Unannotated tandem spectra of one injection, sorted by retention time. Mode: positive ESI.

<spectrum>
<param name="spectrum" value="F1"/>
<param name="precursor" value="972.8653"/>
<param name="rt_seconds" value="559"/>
<mass_to_charge>915.508 914.505 871.945 871.475 802.429 801.418 729.397 715.374 714.415 672.371 560.296 559.295 488.259 473.268 431.234 421.273 360.189 356.193 342.310 341.302 257.123 136.075</mass_to_charge>
<int>35.84 32.84 23.65 23.05 34.94 54.35 22.60 23.79 21.08 36.13 31.47 43.21 100.00 22.29 24.85 20.79 52.39 30.42 31.18 54.69 27.86 48.05</int>
</spectrum>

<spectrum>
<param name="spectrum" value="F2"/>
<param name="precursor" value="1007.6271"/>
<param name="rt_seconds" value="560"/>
<mass_to_charge>526.310 524.368 508.300 484.328 483.325 482.323 465.317 464.312 422.271 421.271 343.308 342.308 341.304 310.310 216.063 184.073</mass_to_charge>
<int>5.78 4.37 4.44 5.58 24.61 100.00 5.62 19.97 4.79 11.32 3.16 20.68 83.64 6.63 5.60 7.19</int>
</spectrum>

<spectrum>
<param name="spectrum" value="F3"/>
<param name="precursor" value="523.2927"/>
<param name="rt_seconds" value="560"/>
<mass_to_charge>477.228 459.218 421.270 354.299 342.307 341.305 267.267 185.077 184.074 173.021 155.010 98.984</mass_to_charge>
<int>6.17 3.05 4.03 12.89 6.63 100.00 5.02 4.33 66.70 8.76 11.70 4.53</int>
</spectrum>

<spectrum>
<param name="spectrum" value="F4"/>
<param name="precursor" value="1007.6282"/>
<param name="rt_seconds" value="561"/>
<mass_to_charge>526.313 525.375 524.369 484.328 483.326 482.323 465.319 464.314 422.278 421.270 343.311 342.307 341.305 310.309 216.062 184.073 155.011</mass_to_charge>
<int>8.49 5.11 14.78 6.53 30.79 100.00 5.23 30.62 3.54 10.89 3.67 18.86 80.47 5.58 5.18 5.33 3.30</int>
</spectrum>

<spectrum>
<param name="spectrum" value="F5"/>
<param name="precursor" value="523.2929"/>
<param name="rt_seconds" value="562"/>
<mass_to_charge>506.358 477.227 354.300 342.307 341.305 185.076 184.074 173.020 155.010 125.000 104.107 98.984</mass_to_charge>
<int>4.24 4.08 5.20 4.15 58.45 5.99 100.00 4.50 6.95 4.50 11.25 3.12</int>
</spectrum>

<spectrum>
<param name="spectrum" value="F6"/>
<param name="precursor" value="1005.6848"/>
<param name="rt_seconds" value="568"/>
<mass_to_charge>526.378 525.375 524.370 506.360 483.322 482.321 464.309 421.267 342.306 341.304 184.072 104.106</mass_to_charge>
<int>4.09 31.96 100.00 6.41 3.59 14.54 3.19 4.05 5.54 18.20 18.47 12.65</int>
</spectrum>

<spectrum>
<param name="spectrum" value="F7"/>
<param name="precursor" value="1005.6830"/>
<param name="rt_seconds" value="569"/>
<mass_to_charge>526.371 525.372 524.369 507.367 506.361 487.278 483.325 482.321 464.311 421.271 342.306 341.304 310.303 184.072 104.108</mass_to_charge>
<int>6.46 27.91 100.00 3.04 4.87 3.53 3.60 23.45 7.73 3.60 4.94 17.57 3.11 22.91 11.49</int>
</spectrum>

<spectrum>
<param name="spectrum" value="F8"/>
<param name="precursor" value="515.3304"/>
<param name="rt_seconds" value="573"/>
<mass_to_charge>512.300 506.354 487.273 481.265 477.229 464.258 463.254 459.247 445.240 341.301 317.181 290.937 216.981 214.994 210.966 192.954 184.072 154.942 136.931 124.998 104.107 98.984</mass_to_charge>
<int>35.28 34.86 53.12 43.58 58.11 36.11 100.00 78.42 30.71 36.94 36.94 29.88 35.28 43.99 51.03 47.73 75.54 63.48 59.77 41.92 69.73 41.92</int>
</spectrum>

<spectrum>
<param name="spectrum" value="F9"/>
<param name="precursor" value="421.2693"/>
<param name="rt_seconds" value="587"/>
<mass_to_charge>368.182 335.178 310.899 295.187 229.090 215.087 212.107 186.125 184.073 183.043 180.954 165.091 161.027 156.046 155.009 150.988 150.046 136.928 131.003 124.037 118.923 98.986</mass_to_charge>
<int>14.50 17.70 14.50 15.36 13.43 14.50 13.43 16.20 23.67 72.07 13.85 14.07 25.17 14.50 100.00 15.78 15.36 38.16 19.40 13.85 18.98 14.07</int>
</spectrum>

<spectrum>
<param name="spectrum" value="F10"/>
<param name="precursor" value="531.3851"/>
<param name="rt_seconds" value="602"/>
<mass_to_charge>531.385 493.324 489.284 477.256 442.202 434.187 423.230 417.257 394.355 394.236 393.221 391.101 373.223 355.232 343.315 337.205 319.196 310.317 235.163 184.077 163.146 104.111</mass_to_charge>
<int>100.00 9.00 9.91 13.43 9.26 9.26 8.47 8.47 8.34 14.60 8.87 8.73 8.34 10.30 23.21 23.34 16.43 8.34 10.69 15.38 9.12 8.87</int>
</spectrum>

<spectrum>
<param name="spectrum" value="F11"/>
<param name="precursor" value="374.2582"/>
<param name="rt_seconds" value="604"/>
<mass_to_charge>355.218 339.213 338.208 337.204 320.197 319.195 263.234 243.140 223.048 206.125 197.118 167.024 161.132 149.011 131.002 121.099 119.086 112.990 112.028 109.100 98.974 95.086</mass_to_charge>
<int>5.28 4.65 16.80 100.00 19.20 80.18 11.91 8.63 16.63 14.10 22.28 5.09 4.17 29.35 92.14 4.51 4.77 8.49 20.25 10.46 7.74 7.26</int>
</spectrum>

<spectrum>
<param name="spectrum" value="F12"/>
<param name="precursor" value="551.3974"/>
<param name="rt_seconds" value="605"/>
<mass_to_charge>393.232 375.760 375.261 374.758 374.258 355.214 338.208 337.205 320.198 319.194 263.236 243.142 223.049 206.124 197.119 184.073 167.023 149.012 131.001 123.116 112.028 109.101</mass_to_charge>
<int>10.17 7.17 18.53 59.47 100.00 6.46 17.35 61.23 12.83 56.49 23.21 57.37 11.48 33.52 59.67 8.15 6.95 25.54 67.33 10.02 23.77 7.43</int>
</spectrum>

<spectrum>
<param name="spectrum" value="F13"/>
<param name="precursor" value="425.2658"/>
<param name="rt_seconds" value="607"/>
<mass_to_charge>425.266 406.389 370.305 369.291 367.236 345.215 337.203 321.228 319.194 312.030 258.956 234.100 223.144 222.066 196.028 181.082 180.954 162.028 161.093 144.101 132.022 126.029</mass_to_charge>
<int>100.00 2.51 2.62 5.32 2.88 2.37 6.14 2.70 3.29 2.37 2.55 2.37 2.33 2.33 2.33 2.29 2.51 5.80 2.29 4.25 2.62 2.66</int>
</spectrum>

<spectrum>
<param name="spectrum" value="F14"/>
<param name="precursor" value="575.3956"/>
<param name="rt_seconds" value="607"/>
<mass_to_charge>399.256 398.759 398.253 385.269 374.757 374.259 368.202 367.194 338.212 337.205 319.193 264.235 243.141 221.119 213.118 212.114 197.117 175.092 149.012 131.001 117.069 112.028</mass_to_charge>
<int>7.64 23.91 42.24 5.98 6.87 9.61 7.34 38.04 6.15 15.54 18.32 6.15 7.68 100.00 5.25 10.16 11.53 8.41 12.72 24.51 7.26 5.68</int>
</spectrum>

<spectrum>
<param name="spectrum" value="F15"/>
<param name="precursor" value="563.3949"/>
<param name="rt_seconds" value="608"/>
<mass_to_charge>387.258 386.759 386.256 374.759 374.255 344.198 343.194 338.209 337.277 337.204 319.194 263.235 255.140 243.143 209.119 206.123 197.119 181.104 149.011 131.002 119.088 107.085</mass_to_charge>
<int>20.12 30.69 52.83 23.40 24.74 10.36 44.78 14.53 11.25 34.57 29.13 27.78 21.98 26.68 100.00 12.29 24.44 12.60 21.39 59.67 10.06 9.69</int>
</spectrum>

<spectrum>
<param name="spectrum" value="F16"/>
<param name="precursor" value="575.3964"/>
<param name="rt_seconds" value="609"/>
<mass_to_charge>399.261 398.760 398.261 385.274 374.763 367.194 337.274 337.205 319.195 263.234 243.146 222.123 221.119 212.112 209.115 206.125 197.119 184.098 175.094 166.079 149.013 131.001</mass_to_charge>
<int>10.62 32.98 43.46 6.96 8.30 30.30 8.07 20.50 13.35 7.10 11.22 12.06 100.00 9.65 15.08 12.01 13.27 8.12 10.25 6.73 9.42 43.04</int>
</spectrum>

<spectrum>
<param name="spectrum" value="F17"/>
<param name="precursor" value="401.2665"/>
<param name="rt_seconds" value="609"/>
<mass_to_charge>401.265 399.306 368.195 311.234 293.225 223.144 199.148 185.132 183.117 175.148 173.133 171.116 169.099 159.116 147.115 145.101 143.086 131.086 131.003 129.069 119.084 105.070</mass_to_charge>
<int>100.00 48.10 40.50 52.20 67.38 39.04 47.95 50.59 42.11 36.84 45.46 47.80 50.73 40.80 55.13 59.23 39.33 87.99 50.15 47.95 53.22 38.75</int>
</spectrum>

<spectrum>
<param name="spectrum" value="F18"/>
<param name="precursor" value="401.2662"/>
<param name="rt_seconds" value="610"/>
<mass_to_charge>401.265 399.306 311.235 298.259 293.225 215.179 209.134 199.147 185.134 183.117 175.148 173.134 171.116 159.117 157.102 147.117 145.101 143.086 133.101 131.085 119.084 105.069</mass_to_charge>
<int>100.00 26.95 46.36 25.95 34.62 28.22 24.23 42.63 38.79 28.22 25.78 39.53 32.79 30.05 30.32 26.15 44.63 34.06 26.22 29.96 22.31 31.25</int>
</spectrum>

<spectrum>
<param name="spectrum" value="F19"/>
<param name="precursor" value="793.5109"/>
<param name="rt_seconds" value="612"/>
<mass_to_charge>440.239 439.237 395.232 394.234 393.230 363.219 355.214 339.208 338.207 337.205 321.197 320.197 319.194 131.000</mass_to_charge>
<int>11.61 41.55 3.41 18.84 85.50 3.13 9.22 5.36 21.01 100.00 3.39 20.10 75.44 3.26</int>
</spectrum>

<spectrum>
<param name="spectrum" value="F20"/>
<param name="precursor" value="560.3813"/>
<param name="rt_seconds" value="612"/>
<mass_to_charge>413.200 386.757 386.255 374.755 374.258 344.193 343.195 337.269 337.203 335.167 319.192 263.235 245.222 243.142 209.118 206.124 197.118 184.071 172.103 149.014 131.001 95.086</mass_to_charge>
<int>13.12 35.33 96.39 15.17 43.41 14.59 27.78 27.27 42.16 19.21 23.10 29.32 20.90 17.96 100.00 15.61 20.83 12.02 13.05 12.10 42.90 10.85</int>
</spectrum>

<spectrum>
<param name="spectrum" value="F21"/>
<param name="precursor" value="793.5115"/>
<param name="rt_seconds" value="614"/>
<mass_to_charge>655.463 495.235 440.242 439.236 437.224 424.775 405.232 395.232 394.232 393.230 375.218 356.218 355.212 339.208 338.208 337.276 337.204 337.132 321.196 320.197 319.194 184.071</mass_to_charge>
<int>5.42 3.19 13.34 35.11 3.22 3.75 3.29 5.59 22.19 83.06 4.24 4.67 9.99 6.28 24.89 3.19 98.44 3.19 3.58 19.43 100.00 6.21</int>
</spectrum>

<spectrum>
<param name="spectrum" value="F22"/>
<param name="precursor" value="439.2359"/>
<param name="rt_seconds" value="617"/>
<mass_to_charge>394.254 356.222 355.215 341.286 339.213 338.210 338.137 337.205 330.188 321.197 320.198 319.193 313.268 303.183 285.168 210.988 209.121 184.069 178.021 167.022 155.012 137.022</mass_to_charge>
<int>4.45 4.62 10.56 5.42 6.91 24.94 4.05 100.00 4.51 4.97 18.95 84.72 4.85 5.25 4.45 4.11 10.16 4.34 6.11 5.99 7.93 4.97</int>
</spectrum>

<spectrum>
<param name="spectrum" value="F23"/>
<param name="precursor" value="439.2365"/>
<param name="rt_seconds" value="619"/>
<mass_to_charge>415.124 375.219 367.203 355.215 339.201 338.206 337.204 337.150 321.204 320.196 319.195 285.171 209.115 201.172 184.164 172.100 155.011 149.016 148.119 131.003 98.990 89.058</mass_to_charge>
<int>5.12 4.42 3.91 9.99 5.38 20.04 100.00 4.03 7.10 23.88 71.24 5.18 11.08 4.74 4.16 4.86 4.10 3.91 3.97 8.90 4.99 4.35</int>
</spectrum>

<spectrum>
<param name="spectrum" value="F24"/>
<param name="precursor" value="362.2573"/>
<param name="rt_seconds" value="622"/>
<mass_to_charge>338.216 337.205 336.193 335.187 331.215 319.192 318.179 317.179 313.207 296.190 295.196 279.121 253.106 223.050 206.125 197.118 149.010 131.002 112.030 109.100 97.970 95.082</mass_to_charge>
<int>8.12 19.35 18.57 44.29 7.42 28.49 17.72 100.00 16.05 9.54 9.16 7.03 7.03 7.16 9.28 7.87 7.42 28.37 20.57 9.74 6.57 6.57</int>
</spectrum>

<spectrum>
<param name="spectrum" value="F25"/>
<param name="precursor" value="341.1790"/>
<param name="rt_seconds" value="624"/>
<mass_to_charge>341.179 336.195 335.186 331.217 318.177 317.178 313.206 301.202 295.191 279.223 279.130 269.106 239.092 227.091 195.072 187.073 179.063 166.026 165.019 149.025 148.003 95.083</mass_to_charge>
<int>92.77 17.49 29.27 12.29 12.04 100.00 11.54 23.45 13.31 12.04 12.93 11.28 10.52 11.15 10.52 13.56 10.14 10.14 10.14 12.81 11.03 14.32</int>
</spectrum>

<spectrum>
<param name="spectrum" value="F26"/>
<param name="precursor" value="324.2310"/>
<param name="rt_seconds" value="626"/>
<mass_to_charge>318.173 317.172 314.210 313.206 296.202 295.194 245.108 231.079 229.967 227.099 223.106 204.073 195.072 189.162 179.103 136.927 131.001 120.095 117.069 109.099 109.050 98.980</mass_to_charge>
<int>21.91 24.24 36.84 66.21 15.38 100.00 22.38 15.38 15.15 16.32 16.55 15.38 18.65 16.32 15.15 48.24 27.98 15.15 15.15 20.04 15.15 15.61</int>
</spectrum>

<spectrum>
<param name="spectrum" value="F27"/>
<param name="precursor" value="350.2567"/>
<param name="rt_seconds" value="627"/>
<mass_to_charge>337.206 335.186 331.213 319.190 317.178 314.204 313.203 296.192 295.194 268.167 239.249 223.047 209.118 167.048 157.109 149.011 147.118 133.101 132.010 131.002 117.073 112.027</mass_to_charge>
<int>20.57 20.57 56.98 21.04 63.38 24.11 67.38 19.86 67.87 19.62 20.57 41.38 37.60 30.03 19.15 24.35 24.11 20.57 27.66 100.00 20.57 55.57</int>
</spectrum>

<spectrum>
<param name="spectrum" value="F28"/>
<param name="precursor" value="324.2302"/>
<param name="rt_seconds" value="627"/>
<mass_to_charge>314.207 313.203 295.195 268.177 267.129 247.001 245.092 241.106 221.158 193.130 192.958 187.226 186.222 184.208 177.042 172.954 154.942 149.014 131.003 117.078 105.072 105.005</mass_to_charge>
<int>24.66 72.51 100.00 10.61 11.96 11.36 10.46 12.41 11.06 11.66 17.33 11.96 23.32 10.76 11.66 13.76 13.60 14.36 14.79 10.16 10.16 10.02</int>
</spectrum>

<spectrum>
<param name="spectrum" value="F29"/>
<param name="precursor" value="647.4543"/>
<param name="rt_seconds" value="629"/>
<mass_to_charge>647.453 556.882 449.477 364.214 358.237 349.232 349.191 347.196 345.205 342.193 337.203 336.201 335.190 329.939 319.186 318.181 317.178 313.208 303.236 289.181 210.122 184.078</mass_to_charge>
<int>13.16 5.10 5.17 5.25 5.55 5.40 5.63 12.24 9.28 6.92 8.59 7.15 84.62 4.94 11.41 22.74 100.00 7.45 7.91 4.94 5.10 8.37</int>
</spectrum>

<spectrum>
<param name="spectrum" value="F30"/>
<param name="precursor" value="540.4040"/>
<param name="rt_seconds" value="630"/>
<mass_to_charge>538.422 375.760 375.266 374.257 369.236 362.259 350.754 345.210 343.196 337.206 331.214 319.192 313.204 231.141 223.045 210.128 209.117 197.117 184.074 149.011 131.001 112.027</mass_to_charge>
<int>31.40 80.03 100.00 27.66 22.86 45.31 24.95 36.18 21.62 29.74 25.98 35.55 34.11 44.07 35.35 54.05 45.53 23.07 31.81 32.84 57.37 30.76</int>
</spectrum>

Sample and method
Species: Mus musculus
Mass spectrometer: maXis
Preparation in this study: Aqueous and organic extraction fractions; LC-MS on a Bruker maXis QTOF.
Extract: aqueous
Dataset: Mouse dataset
Tags: Mouse
Repository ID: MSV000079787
